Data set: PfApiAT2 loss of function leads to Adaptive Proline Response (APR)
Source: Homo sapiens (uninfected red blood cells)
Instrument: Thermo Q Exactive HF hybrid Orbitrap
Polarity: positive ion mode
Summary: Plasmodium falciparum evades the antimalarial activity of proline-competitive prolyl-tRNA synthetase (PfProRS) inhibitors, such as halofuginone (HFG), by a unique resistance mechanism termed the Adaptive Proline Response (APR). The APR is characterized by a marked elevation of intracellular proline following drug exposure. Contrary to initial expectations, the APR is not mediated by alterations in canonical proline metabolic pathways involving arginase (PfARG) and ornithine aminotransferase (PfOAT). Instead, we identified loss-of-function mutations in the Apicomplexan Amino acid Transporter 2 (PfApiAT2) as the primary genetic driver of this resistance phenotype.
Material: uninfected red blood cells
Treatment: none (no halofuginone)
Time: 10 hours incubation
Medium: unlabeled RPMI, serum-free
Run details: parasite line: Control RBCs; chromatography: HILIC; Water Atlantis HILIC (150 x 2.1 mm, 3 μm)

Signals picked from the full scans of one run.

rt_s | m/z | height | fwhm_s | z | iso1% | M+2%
149 | 182.154 | 2.3e5 | 6 | - | - | -
149 | 242.211 | 8.5e5 | 11 | 1 | 15 | -
149 | 362.142 | 5.2e5 | 21 | - | - | -
149 | 186.149 | 2.8e5 | 8 | - | - | -
149 | 203.077 | 2.6e5 | 10 | - | - | -
149 | 200.049 | 2.5e5 | 7 | - | - | -
149 | 198.149 | 2.2e5 | 6 | - | - | -
151 | 144.982 | 2.9e5 | 2 | - | - | -
151 | 174.051 | 2.4e6 | 6 | - | - | -
151 | 212.091 | 1.2e6 | 14 | - | - | -
152 | 185.114 | 2.3e5 | 3 | - | - | -
153 | 156.040 | 2.7e6 | 3 | - | - | -
153 | 102.128 | 8.1e5 | 1 | - | - | -
154 | 155.106 | 3.9e5 | 21 | - | - | -
155 | 172.133 | 6.3e5 | 14 | 1 | 11 | -
155 | 397.382 | 4.2e5 | 12 | - | - | -
155 | 347.242 | 3.3e5 | 16 | - | - | -
155 | 570.170 | 2.6e5 | 10 | - | - | -
156 | 185.114 | 2.7e5 | 2 | - | - | -
158 | 361.138 | 2.5e6 | 21 | - | - | -
158 | 260.112 | 2.9e5 | 21 | - | - | -
158 | 666.166 | 2.3e5 | 9 | - | - | -
158 | 180.065 | 5.2e5 | 12 | - | - | -
159 | 98.512 | 5.1e5 | 1 | - | - | -
159 | 172.956 | 4.8e5 | 1 | - | - | -
159 | 184.985 | 3.8e5 | 3 | - | - | -
159 | 182.985 | 3.7e5 | 2 | - | - | -
159 | 199.169 | 3.4e5 | 12 | - | - | -
159 | 110.020 | 2.7e5 | 1 | - | - | -
159 | 131.930 | 2.6e5 | 1 | - | - | -
159 | 141.958 | 2.4e5 | 1 | - | - | -
160 | 630.191 | 1.4e6 | 10 | 1 | 41 | -
160 | 683.193 | 5.2e5 | 9 | 1 | 43 | 32
160 | 258.097 | 3.8e5 | 18 | - | - | -
161 | 200.091 | 7.9e5 | 21 | - | - | -
162 | 217.199 | 5.1e5 | 12 | - | - | -
162 | 105.034 | 3.8e5 | 12 | - | - | -
162 | 181.158 | 3.7e5 | 12 | - | - | -
162 | 302.102 | 5.1e5 | 19 | - | - | -
163 | 102.128 | 8.0e5 | 9 | - | - | -
